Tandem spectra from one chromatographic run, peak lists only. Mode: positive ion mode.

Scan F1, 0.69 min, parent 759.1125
- 121.0648 (38)
- 122.0692 (2)
- 138.0927 (16)
- 540.0027 (4)
- 622.0276 (100)
- 623.0319 (11)
- 624.0306 (3)

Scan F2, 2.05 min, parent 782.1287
- 144.0812 (100)
- 145.0845 (11)
- 161.1091 (14)
- 622.0282 (21)
- 623.0349 (4)

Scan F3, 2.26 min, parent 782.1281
- 144.0808 (100)
- 145.0832 (10)
- 161.1067 (16)
- 162.1108 (3)
- 622.0303 (18)

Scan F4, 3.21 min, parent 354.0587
- 144.0798 (13)
- 188.0411 (36)
- 190.0422 (7)
- 201.0469 (10)
- 203.9934 (10)
- 206.0101 (12)
- 207.0142 (7)
- 214.0566 (14)
- 216.0704 (8)
- 219.0029 (17)
- 220.0107 (23)
- 221.0203 (100)
- 222.0249 (14)
- 232.0123 (8)
- 233.0199 (12)
- 234.0234 (15)
- 246.0294 (16)
- 247.0368 (49)
- 248.0372 (16)
- 249.0539 (15)
- 260.0639 (7)
- 265.0094 (17)
- 273.0173 (7)
- 275.0294 (11)
- 291.0284 (15)
- 292.0365 (9)
- 293.0423 (18)
- 337.0330 (26)

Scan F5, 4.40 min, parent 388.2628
- 95.0604 (17)
- 112.0883 (4)
- 144.0821 (7)
- 178.1221 (12)
- 205.0851 (4)
- 205.1308 (100)
- 206.1333 (10)
- 352.2436 (11)
- 370.2457 (26)
- 371.2521 (6)
- 388.2601 (20)

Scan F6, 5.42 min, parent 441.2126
- 112.0884 (3)
- 121.1026 (3)
- 133.1007 (3)
- 144.0790 (7)
- 161.0950 (2)
- 171.0677 (4)
- 171.0929 (3)
- 179.1071 (3)
- 190.0333 (10)
- 204.0495 (9)
- 213.0365 (3)
- 223.0952 (2)
- 232.0439 (100)
- 233.0475 (16)
- 234.0397 (7)
- 235.0533 (7)
- 237.1113 (3)
- 249.0704 (13)
- 255.1250 (3)

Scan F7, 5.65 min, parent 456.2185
- 105.0695 (6)
- 112.0860 (6)
- 117.0720 (5)
- 121.0635 (16)
- 123.0436 (9)
- 130.0678 (10)
- 144.0803 (100)
- 145.0837 (14)
- 157.0774 (13)
- 157.1041 (5)
- 171.0947 (9)
- 175.0836 (6)
- 184.0872 (50)
- 196.0879 (95)
- 197.0948 (15)
- 209.0754 (11)
- 236.1297 (7)
- 265.1397 (6)
- 265.1923 (6)
- 300.1520 (12)
- 313.1451 (65)
- 314.1510 (16)
- 327.1603 (23)
- 339.1631 (21)
- 456.2194 (24)

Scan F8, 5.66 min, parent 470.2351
- 93.0711 (4)
- 116.0720 (10)
- 117.0714 (6)
- 121.0627 (7)
- 121.1035 (3)
- 133.0994 (5)
- 143.0813 (4)
- 144.0810 (100)
- 145.0826 (8)
- 149.0970 (4)
- 157.1005 (4)
- 159.0895 (4)
- 184.0884 (71)
- 185.0929 (8)
- 197.0751 (4)
- 210.1003 (6)
- 219.1845 (4)
- 240.1023 (3)
- 327.1268 (8)
- 327.1605 (60)
- 328.1659 (15)
- 329.1635 (3)
- 467.2213 (3)
- 470.2370 (35)

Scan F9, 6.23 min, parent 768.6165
- 95.0603 (4)
- 112.0874 (12)
- 373.3210 (6)
- 378.2893 (3)
- 396.3018 (100)
- 397.3055 (26)
- 398.3079 (5)
- 418.2766 (2)

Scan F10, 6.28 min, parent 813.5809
- 95.0614 (3)
- 112.0876 (4)
- 396.3013 (53)
- 397.3051 (13)
- 398.3092 (2)
- 417.3109 (6)
- 418.2833 (100)
- 419.2870 (24)
- 420.2878 (3)

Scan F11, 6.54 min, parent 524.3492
- 95.0603 (13)
- 112.0875 (12)
- 121.0738 (4)
- 122.0260 (3)
- 123.0426 (5)
- 131.0873 (3)
- 139.0764 (4)
- 144.0827 (9)
- 147.0848 (3)
- 169.1023 (5)
- 195.0258 (3)
- 197.1333 (3)
- 205.0998 (4)
- 205.1361 (5)
- 211.1084 (4)
- 213.0957 (3)
- 222.1239 (6)
- 223.1087 (63)
- 224.1110 (11)
- 240.1358 (100)
- 240.1693 (8)
- 241.1369 (14)
- 337.1597 (3)
- 342.2818 (6)
- 396.2997 (5)
- 506.3340 (5)
- 506.3771 (6)
- 524.3488 (84)

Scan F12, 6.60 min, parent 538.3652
- 95.0587 (5)
- 110.0701 (8)
- 112.0870 (5)
- 144.0800 (6)
- 163.1250 (14)
- 169.1027 (7)
- 177.0907 (6)
- 190.1345 (9)
- 193.1304 (7)
- 197.0802 (4)
- 208.1456 (100)
- 209.1421 (8)
- 210.1636 (6)
- 219.1121 (5)
- 219.1499 (7)
- 236.1394 (4)
- 236.1740 (4)
- 239.1389 (4)
- 252.1705 (7)
- 254.1508 (86)
- 255.1538 (11)
- 256.1618 (7)
- 394.2748 (5)
- 396.2975 (6)
- 492.3593 (4)
- 520.3878 (12)
- 536.4161 (8)
- 538.3671 (50)

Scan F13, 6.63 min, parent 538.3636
- 110.0722 (10)
- 112.0900 (5)
- 117.0729 (5)
- 119.0868 (6)
- 121.0687 (5)
- 133.1028 (7)
- 137.0579 (6)
- 144.0822 (16)
- 163.1229 (6)
- 165.0544 (5)
- 190.1328 (8)
- 193.1350 (11)
- 201.1288 (5)
- 208.1447 (88)
- 209.1474 (7)
- 210.1584 (6)
- 219.1494 (9)
- 223.0941 (5)
- 235.1438 (6)
- 236.1794 (5)
- 237.1677 (5)
- 254.1508 (100)
- 255.1532 (13)
- 520.3537 (6)
- 520.3816 (9)
- 521.3772 (5)
- 536.3822 (10)
- 538.3634 (33)

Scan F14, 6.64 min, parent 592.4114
- 95.0616 (9)
- 101.0612 (2)
- 110.0718 (3)
- 112.0861 (6)
- 113.0709 (4)
- 123.0432 (3)
- 123.0802 (2)
- 133.1031 (2)
- 144.0790 (3)
- 152.1084 (2)
- 171.1189 (2)
- 222.1493 (4)
- 237.1455 (2)
- 261.1572 (7)
- 264.1719 (5)
- 273.1579 (8)
- 279.1175 (2)
- 291.1702 (41)
- 292.1687 (4)
- 294.1820 (3)
- 308.1984 (50)
- 309.2050 (11)
- 310.1766 (7)
- 396.3077 (6)
- 574.3966 (3)
- 575.4031 (2)
- 589.3575 (2)
- 592.4117 (100)

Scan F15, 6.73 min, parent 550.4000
- 95.0600 (14)
- 96.0538 (4)
- 97.0739 (4)
- 107.0849 (6)
- 112.0861 (8)
- 121.0631 (7)
- 144.0793 (11)
- 178.0910 (4)
- 209.0774 (5)
- 233.1250 (5)
- 249.1604 (47)
- 250.1634 (15)
- 266.1867 (69)
- 267.1910 (14)
- 283.1254 (5)
- 326.1403 (4)
- 396.3035 (8)
- 433.2265 (5)
- 513.2734 (6)
- 547.4089 (20)
- 548.4091 (13)
- 550.4009 (100)

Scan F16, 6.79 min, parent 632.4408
- 95.0616 (5)
- 112.0876 (4)
- 113.0664 (5)
- 123.0414 (5)
- 131.0842 (5)
- 135.0796 (3)
- 144.0851 (5)
- 197.0777 (5)
- 253.1525 (4)
- 295.1625 (5)
- 313.1947 (12)
- 325.1648 (3)
- 331.2020 (36)
- 332.2134 (5)
- 333.1129 (3)
- 335.2158 (3)
- 348.2262 (32)
- 349.2333 (7)
- 396.3025 (5)
- 614.4255 (5)
- 615.4242 (4)
- 632.4447 (100)

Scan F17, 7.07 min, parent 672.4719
- 112.0860 (3)
- 113.0699 (2)
- 144.0829 (3)
- 169.0984 (2)
- 179.0695 (2)
- 181.0839 (4)
- 195.1007 (3)
- 209.0782 (2)
- 265.1038 (3)
- 311.1453 (2)
- 341.2247 (3)
- 353.2230 (14)
- 354.2248 (3)
- 371.2353 (18)
- 372.2372 (6)
- 388.2590 (20)
- 389.2621 (6)
- 396.3080 (4)
- 454.1971 (3)
- 654.4595 (6)
- 655.4696 (2)
- 670.4401 (2)
- 672.4724 (100)

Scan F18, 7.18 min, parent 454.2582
- 95.0870 (4)
- 116.0690 (5)
- 117.0693 (7)
- 121.0640 (5)
- 122.0681 (4)
- 143.0737 (5)
- 144.0825 (17)
- 145.0990 (4)
- 146.1078 (4)
- 149.0944 (5)
- 152.0336 (5)
- 157.1033 (5)
- 170.0441 (19)
- 193.0844 (4)
- 199.1563 (5)
- 209.0775 (4)
- 223.0968 (5)
- 253.1103 (4)
- 267.1153 (4)
- 325.2063 (5)
- 454.2567 (100)

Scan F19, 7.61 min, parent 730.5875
- 340.2647 (24)
- 341.2678 (6)
- 342.2779 (31)
- 343.2832 (7)
- 356.2942 (3)
- 411.3392 (5)
- 413.3503 (3)
- 712.5784 (100)
- 713.5797 (47)
- 714.5835 (13)
- 730.5866 (16)

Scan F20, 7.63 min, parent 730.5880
- 119.0842 (2)
- 123.0417 (4)
- 131.0870 (3)
- 133.1027 (3)
- 171.1203 (3)
- 197.0774 (3)
- 239.1820 (3)
- 267.2108 (3)
- 285.2224 (3)
- 340.2656 (26)
- 341.2657 (7)
- 342.2821 (37)
- 343.2847 (10)
- 355.1118 (3)
- 355.1378 (4)
- 355.1752 (3)
- 356.2960 (3)
- 357.1512 (6)
- 396.2567 (5)
- 410.2798 (4)
- 411.3402 (5)
- 712.5779 (100)
- 713.5814 (50)
- 714.5822 (15)
- 727.4641 (3)
- 728.3978 (3)
- 728.5018 (6)
- 730.5872 (9)

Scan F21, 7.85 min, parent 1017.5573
- 131.0866 (3)
- 133.1012 (4)
- 135.1175 (4)
- 145.1018 (3)
- 149.0960 (3)
- 149.1323 (3)
- 159.1167 (4)
- 161.1324 (5)
- 163.1123 (3)
- 173.1336 (4)
- 175.1489 (5)
- 187.1495 (4)
- 201.1635 (7)
- 208.0432 (66)
- 209.0458 (7)
- 225.0698 (100)
- 226.0726 (11)
- 227.0658 (5)
- 243.2113 (6)
- 267.2115 (7)
- 285.2220 (16)
- 286.2258 (4)
- 307.1126 (3)
- 373.1597 (4)
- 387.1728 (4)
- 509.2838 (48)
- 510.2864 (18)
- 511.2860 (4)

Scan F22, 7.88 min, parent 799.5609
- 116.0708 (100)
- 117.0732 (7)
- 119.0855 (3)
- 121.1013 (3)
- 131.0857 (5)
- 133.1012 (5)
- 135.1170 (3)
- 145.1012 (4)
- 147.1174 (4)
- 149.0965 (3)
- 159.1169 (4)
- 161.1326 (4)
- 163.1123 (2)
- 173.1329 (4)
- 175.1488 (4)
- 184.0974 (4)
- 185.1329 (3)
- 187.1489 (4)
- 198.1133 (3)
- 201.1644 (9)
- 243.2109 (7)
- 264.1598 (3)
- 267.2116 (6)
- 278.1761 (3)
- 285.2221 (12)
- 400.2852 (80)
- 401.2885 (23)
- 402.2914 (3)

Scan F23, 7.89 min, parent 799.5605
- 116.0707 (100)
- 117.0730 (7)
- 119.0856 (3)
- 121.1012 (3)
- 131.0856 (5)
- 133.1014 (5)
- 135.1171 (3)
- 145.1013 (4)
- 147.1168 (3)
- 149.0962 (2)
- 159.1168 (4)
- 161.1330 (4)
- 173.1328 (4)
- 175.1483 (3)
- 184.0972 (3)
- 185.1328 (3)
- 187.1484 (4)
- 198.1129 (3)
- 201.1640 (8)
- 243.2111 (6)
- 264.1600 (3)
- 267.2108 (6)
- 278.1756 (3)
- 285.2222 (11)
- 286.2245 (3)
- 400.2850 (78)
- 401.2885 (22)
- 402.2910 (3)

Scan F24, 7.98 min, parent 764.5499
- 123.0812 (4)
- 129.1383 (4)
- 338.2491 (16)
- 339.2523 (4)
- 342.2801 (97)
- 343.2831 (29)
- 356.2577 (26)
- 357.2614 (7)
- 365.1535 (4)
- 370.2823 (4)
- 392.2372 (20)
- 393.2383 (6)
- 394.2357 (4)
- 409.3244 (4)
- 411.3398 (4)
- 413.3550 (5)
- 424.2821 (5)
- 609.4854 (4)
- 710.5590 (39)
- 711.5601 (22)
- 712.5731 (6)
- 728.5705 (48)
- 729.5735 (21)
- 730.5807 (8)
- 746.5447 (4)
- 747.5226 (4)
- 762.4627 (4)
- 764.5518 (100)

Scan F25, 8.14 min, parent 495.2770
- 117.0693 (3)
- 121.0648 (17)
- 129.0707 (2)
- 131.0858 (4)
- 133.0997 (2)
- 138.0922 (2)
- 143.0812 (3)
- 144.0811 (100)
- 145.0854 (11)
- 155.0856 (2)
- 157.1019 (2)
- 159.0924 (2)
- 161.1046 (3)
- 169.1007 (3)
- 183.1152 (2)
- 239.1791 (3)
- 252.1764 (2)
- 441.2915 (3)

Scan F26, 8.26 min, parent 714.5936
- 342.2804 (53)
- 343.2834 (13)
- 344.2864 (2)
- 356.2960 (4)
- 357.2989 (1)
- 413.3547 (3)
- 430.3802 (2)
- 696.5826 (1)
- 697.5717 (2)
- 714.5939 (100)

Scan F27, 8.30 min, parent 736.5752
- 91.0532 (1)
- 179.1055 (1)
- 243.1383 (1)
- 342.2762 (1)
- 356.3011 (1)
- 734.4924 (1)
- 736.5767 (100)

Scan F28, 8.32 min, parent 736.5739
- 119.0872 (2)
- 121.1002 (2)
- 123.0424 (3)
- 144.0828 (3)
- 145.1001 (3)
- 181.0847 (4)
- 193.0827 (2)
- 197.0835 (3)
- 221.1173 (2)
- 279.1212 (2)
- 311.1482 (2)
- 391.2816 (2)
- 403.3104 (2)
- 438.2905 (2)
- 451.2592 (2)
- 733.4877 (2)
- 734.4738 (3)
- 736.5763 (100)

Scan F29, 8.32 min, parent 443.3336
- 81.0682 (3)
- 105.0715 (2)
- 119.0849 (3)
- 144.0803 (30)
- 145.0672 (3)
- 173.1336 (2)
- 177.0948 (3)
- 195.1069 (4)
- 237.1068 (3)
- 258.1839 (3)
- 408.2876 (38)
- 409.2903 (16)
- 443.3337 (100)

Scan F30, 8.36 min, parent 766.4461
- 95.0607 (39)
- 112.0875 (63)
- 113.0930 (6)
- 123.0431 (9)
- 161.1016 (5)
- 171.1152 (4)
- 178.0979 (38)
- 192.1134 (14)
- 197.1354 (4)
- 239.1804 (6)
- 281.1923 (11)
- 374.2587 (7)
- 392.2698 (100)
- 393.2731 (28)
- 394.2758 (7)
- 410.2418 (6)
- 410.2803 (65)
- 411.2849 (13)
- 428.2466 (95)
- 429.2509 (20)
- 430.2435 (23)
- 431.2518 (6)
- 446.2567 (16)
- 694.4971 (7)
- 730.4730 (32)
- 731.4799 (16)
- 732.4678 (10)
- 766.4489 (5)

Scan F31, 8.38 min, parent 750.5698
- 116.0723 (5)
- 121.0652 (5)
- 123.0414 (8)
- 123.0798 (5)
- 149.1348 (6)
- 152.1125 (4)
- 164.0777 (4)
- 237.1066 (7)
- 265.1057 (4)
- 293.1762 (4)
- 329.1559 (4)
- 342.2796 (87)
- 343.2833 (16)
- 356.2968 (12)
- 357.1631 (6)
- 363.1771 (5)
- 378.2560 (4)
- 379.2659 (4)
- 408.2893 (7)
- 413.3405 (4)
- 423.2388 (4)
- 696.5834 (4)
- 697.5686 (5)
- 714.5922 (100)
- 715.5930 (46)
- 716.5975 (19)
- 748.5272 (4)
- 750.5690 (88)

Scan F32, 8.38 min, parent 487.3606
- 107.0877 (2)
- 118.0652 (2)
- 119.0870 (2)
- 120.0841 (3)
- 123.0411 (7)
- 123.0831 (6)
- 144.0832 (3)
- 188.0707 (7)
- 209.0810 (3)
- 227.0896 (2)
- 487.3618 (100)

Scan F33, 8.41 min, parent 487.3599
- 81.0704 (6)
- 119.0861 (3)
- 120.0828 (5)
- 123.0445 (3)
- 144.0783 (3)
- 159.0933 (3)
- 188.0712 (6)
- 209.0796 (8)
- 211.0905 (3)
- 487.3605 (100)

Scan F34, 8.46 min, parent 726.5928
- 116.0704 (3)
- 123.0413 (5)
- 137.0549 (3)
- 144.0817 (7)
- 157.1023 (4)
- 159.1185 (4)
- 184.1295 (3)
- 201.1625 (4)
- 209.0817 (3)
- 309.1343 (3)
- 335.1752 (3)
- 342.2798 (100)
- 343.2839 (30)
- 344.2893 (4)
- 356.2955 (19)
- 357.2928 (7)
- 369.1945 (3)
- 399.3389 (54)
- 400.3410 (14)
- 401.3472 (4)
- 467.3015 (4)
- 689.4083 (3)
- 697.5645 (4)
- 723.4526 (3)
- 723.5101 (6)
- 724.3641 (3)
- 724.4041 (3)
- 726.5952 (41)

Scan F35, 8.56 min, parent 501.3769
- 93.0680 (1)
- 121.0652 (2)
- 123.0398 (2)
- 145.0982 (2)
- 161.0960 (1)
- 177.0871 (1)
- 179.1078 (1)
- 237.1104 (2)
- 467.3032 (15)
- 468.3021 (4)
- 499.2579 (1)
- 501.3774 (100)

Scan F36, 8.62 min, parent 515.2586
- 91.0575 (2)
- 93.0707 (3)
- 95.0857 (5)
- 105.0701 (3)
- 117.0738 (3)
- 121.0602 (3)
- 123.0420 (3)
- 143.0787 (2)
- 144.0811 (100)
- 145.0845 (8)
- 147.1173 (2)
- 156.0837 (2)
- 161.1079 (4)
- 164.0795 (2)
- 182.0929 (3)
- 193.0835 (3)
- 195.1017 (3)
- 209.0747 (2)
- 218.1176 (10)
- 235.1412 (4)
- 251.1274 (2)
- 515.2577 (3)

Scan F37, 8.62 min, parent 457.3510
- 121.1015 (3)
- 123.0420 (4)
- 130.0659 (3)
- 137.0562 (3)
- 139.0755 (3)
- 144.0816 (3)
- 169.0881 (3)
- 179.1030 (3)
- 181.0792 (3)
- 183.0616 (3)
- 193.0843 (2)
- 195.0978 (2)
- 223.0986 (2)
- 253.1523 (2)
- 255.1251 (2)
- 281.1358 (2)
- 417.2069 (3)
- 457.3503 (100)

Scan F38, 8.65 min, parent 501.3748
- 109.0992 (2)
- 117.0687 (3)
- 123.0407 (5)
- 131.0849 (2)
- 135.1168 (2)
- 144.0808 (4)
- 161.1362 (2)
- 164.0809 (2)
- 178.0932 (2)
- 181.0835 (2)
- 195.0985 (3)
- 197.0768 (2)
- 251.1251 (2)
- 255.1188 (3)
- 269.1333 (2)
- 295.1512 (2)
- 467.3049 (7)
- 468.3119 (2)
- 501.3778 (100)

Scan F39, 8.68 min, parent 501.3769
- 123.0409 (6)
- 135.1160 (3)
- 137.0601 (5)
- 144.0784 (6)
- 157.1017 (3)
- 193.0807 (3)
- 196.1020 (4)
- 221.1152 (3)
- 223.1487 (4)
- 235.1287 (4)
- 237.1112 (3)
- 237.1452 (3)
- 251.1319 (3)
- 283.2614 (3)
- 295.1594 (3)
- 408.2835 (3)
- 466.3334 (4)
- 467.3088 (4)
- 501.3770 (100)

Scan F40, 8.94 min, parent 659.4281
- 121.0662 (3)
- 123.0416 (2)
- 137.0562 (5)
- 144.0804 (6)
- 157.1008 (4)
- 164.0739 (2)
- 181.0837 (4)
- 195.1015 (3)
- 209.0782 (4)
- 253.1508 (2)
- 254.1492 (3)
- 304.1864 (2)
- 309.1357 (2)
- 325.2096 (3)
- 337.1830 (2)
- 339.1280 (2)
- 339.1938 (13)
- 355.1877 (7)
- 356.1857 (2)
- 357.2044 (93)
- 358.2076 (18)
- 642.4250 (4)
- 656.4017 (3)
- 656.4866 (9)
- 657.3668 (4)
- 657.4125 (10)
- 657.4925 (5)
- 659.4270 (100)

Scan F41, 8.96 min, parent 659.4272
- 123.0424 (5)
- 131.0860 (4)
- 137.0562 (3)
- 144.0825 (4)
- 157.1035 (2)
- 176.1160 (2)
- 193.0830 (3)
- 195.0977 (3)
- 209.0795 (4)
- 210.0912 (2)
- 325.2138 (2)
- 329.1575 (2)
- 339.1905 (12)
- 340.1409 (2)
- 340.1979 (3)
- 341.1485 (3)
- 353.1871 (3)
- 357.2039 (60)
- 358.2080 (11)
- 359.2092 (4)
- 641.4265 (3)
- 642.4143 (3)
- 656.4878 (13)
- 657.3027 (3)
- 657.3571 (3)
- 657.4072 (9)
- 657.4896 (4)
- 659.4281 (100)

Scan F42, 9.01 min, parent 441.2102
- 113.0588 (22)
- 121.0622 (48)
- 123.0423 (38)
- 137.0599 (27)
- 139.0731 (22)
- 144.0814 (100)
- 165.0540 (18)
- 181.0826 (38)
- 193.0830 (28)
- 197.0791 (19)
- 197.1142 (19)
- 237.1097 (35)
- 253.1059 (18)
- 382.1963 (18)
- 439.1984 (20)

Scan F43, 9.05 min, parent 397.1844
- 95.0609 (100)
- 112.0875 (33)
- 116.0708 (62)
- 121.0635 (54)
- 123.0417 (52)
- 144.0820 (69)
- 163.0765 (52)
- 181.0850 (45)
- 197.0774 (30)
- 209.0810 (72)
- 210.0916 (29)
- 267.1215 (49)
- 395.2136 (48)

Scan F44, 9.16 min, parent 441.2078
- 95.0864 (40)
- 121.0631 (49)
- 123.0416 (100)
- 123.0804 (36)
- 135.0754 (45)
- 137.0601 (36)
- 139.0743 (37)
- 144.0813 (93)
- 151.1475 (30)
- 181.0848 (63)
- 193.0864 (28)
- 197.0800 (46)
- 211.0949 (38)
- 223.0868 (26)
- 237.1109 (42)
- 251.0917 (45)
- 251.1264 (42)
- 253.1419 (55)
- 255.1237 (32)
- 267.0828 (26)
- 267.1223 (40)
- 279.1567 (27)
- 311.1079 (26)
- 439.1937 (32)
- 439.2514 (49)

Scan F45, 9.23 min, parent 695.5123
- 123.0422 (1)
- 209.0787 (1)
- 342.2185 (1)
- 449.3131 (2)
- 505.3773 (3)
- 506.3836 (1)
- 545.3732 (1)
- 657.4069 (1)
- 692.4918 (1)
- 693.3983 (2)
- 693.4958 (53)
- 695.5120 (100)

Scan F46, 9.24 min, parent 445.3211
- 95.0904 (3)
- 144.0807 (52)
- 145.0846 (6)
- 163.1461 (3)
- 197.0798 (3)
- 235.1299 (3)
- 237.1113 (3)
- 443.3362 (100)

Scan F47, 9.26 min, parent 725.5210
- 93.0697 (2)
- 121.0624 (3)
- 123.0418 (4)
- 137.0582 (3)
- 147.1162 (2)
- 163.0714 (2)
- 171.1177 (2)
- 181.0837 (2)
- 195.1061 (2)
- 197.0803 (2)
- 197.1336 (2)
- 223.0935 (2)
- 237.1065 (2)
- 281.1899 (3)
- 307.1534 (2)
- 323.1467 (2)
- 367.1694 (2)
- 371.2190 (2)
- 426.2994 (3)
- 667.4778 (2)
- 668.4879 (2)
- 687.4207 (2)
- 695.5098 (2)
- 722.4721 (3)
- 722.5024 (3)
- 723.3938 (2)
- 723.4669 (3)
- 725.5231 (100)

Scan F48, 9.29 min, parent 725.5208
- 121.0667 (9)
- 123.0413 (8)
- 137.0564 (5)
- 144.0815 (6)
- 153.0526 (4)
- 155.0868 (5)
- 169.1033 (5)
- 173.1328 (6)
- 183.1147 (5)
- 223.0954 (4)
- 235.1341 (4)
- 237.1087 (5)
- 239.1815 (3)
- 251.1219 (5)
- 265.1063 (4)
- 281.1930 (6)
- 337.1693 (4)
- 339.1965 (8)
- 353.1653 (4)
- 426.2975 (9)
- 655.3934 (4)
- 656.4057 (6)
- 687.4229 (5)
- 689.4318 (4)
- 722.4808 (7)
- 723.4216 (5)
- 723.4861 (7)
- 725.5245 (100)

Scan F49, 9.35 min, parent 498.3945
- 114.0912 (28)
- 123.0421 (100)
- 137.0578 (56)
- 144.0825 (31)
- 153.0905 (29)
- 163.0741 (34)
- 164.0806 (25)
- 165.0521 (28)
- 169.1062 (24)
- 179.1034 (33)
- 181.0871 (66)
- 193.0833 (26)
- 193.1236 (23)
- 196.1704 (100)
- 197.0770 (85)
- 197.1782 (27)
- 209.0775 (33)
- 223.0971 (29)
- 237.1516 (23)
- 251.1221 (36)
- 253.1358 (24)
- 263.1265 (30)
- 267.1215 (29)
- 309.1345 (23)
- 309.1649 (36)
- 327.1453 (26)
- 369.1894 (22)
- 383.2027 (23)

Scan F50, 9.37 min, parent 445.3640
- 95.0495 (3)
- 123.0792 (4)
- 142.1222 (3)
- 144.0816 (64)
- 145.0800 (6)
- 155.0633 (3)
- 179.0732 (4)
- 179.1073 (3)
- 195.1004 (4)
- 197.0785 (5)
- 209.0843 (3)
- 310.3128 (7)
- 443.3353 (100)
- 445.3642 (81)

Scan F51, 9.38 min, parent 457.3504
- 120.0815 (5)
- 121.0666 (7)
- 123.0434 (13)
- 123.0791 (5)
- 179.0713 (6)
- 181.0856 (8)
- 195.0997 (6)
- 197.0814 (5)
- 209.0789 (6)
- 237.1106 (6)
- 267.1320 (4)
- 325.1548 (4)
- 455.2315 (5)
- 455.3355 (15)
- 457.3506 (100)

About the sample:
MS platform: maXis
Material: synthetic N-acyl amide mixture from C20:5 fatty acid
Method: LC-MS/MS positive mode, maXis Q-ToF
Run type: standard
Study: Synthetic mixtures of acyl amides
Accession: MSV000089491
